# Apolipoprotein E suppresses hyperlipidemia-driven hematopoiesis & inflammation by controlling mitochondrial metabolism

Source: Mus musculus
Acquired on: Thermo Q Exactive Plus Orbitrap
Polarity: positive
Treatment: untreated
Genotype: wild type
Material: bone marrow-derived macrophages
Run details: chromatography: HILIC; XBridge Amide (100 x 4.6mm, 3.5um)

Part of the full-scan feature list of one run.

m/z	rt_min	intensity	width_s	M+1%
326.9567	8.78	2.2e7	15	7
333.9916	8.78	1.8e7	13	6
80.9478	8.78	1.8e7	7	-
408.9596	8.78	1.6e7	20	10
162.9508	8.78	1.6e7	13	-
490.9628	8.78	1.0e7	23	13
415.9946	8.78	9.4e6	13	-
497.9977	8.78	7.0e6	13	12
580.0003	8.78	5.7e6	13	-
121.9743	8.78	5.6e6	11	-
82.9448	8.78	5.4e6	10	-
164.9479	8.78	4.4e6	13	-
662.0030	8.78	4.2e6	11	-
744.0056	8.78	3.0e6	13	17
299.0087	8.78	2.1e6	10	-
162.0500	8.78	2.1e6	8	-
220.9095	8.78	2.1e6	7	-
254.9828	8.78	2.0e6	31	-
572.9655	8.81	7.3e6	20	15
654.9680	8.81	4.9e6	21	14
269.0132	8.81	1.9e6	7	-
64.0159	8.84	2.3e8	5	-
146.0187	8.84	6.5e7	10	-
105.9957	8.84	5.0e6	16	-
165.0134	8.84	3.6e6	163	-
736.9707	8.84	3.4e6	26	20
186.9862	8.84	2.8e6	21	-
818.9732	8.84	2.7e6	26	25
826.0087	8.84	2.0e6	13	24
64.0159	8.86	2.1e8	8	-
174.0137	8.86	4.3e6	13	7
420.0227	8.86	2.1e6	11	14
338.0194	8.89	3.8e6	11	10
256.0168	8.89	3.3e6	13	-
65.0193	8.94	6.3e6	39	-
75.4449	9.03	2.1e6	29	-
884.5204	9.05	2.5e6	52	-
105.0422	9.08	1.3e8	26	4
845.0223	9.08	1.9e6	99	-
64.0159	9.11	2.4e8	6	-
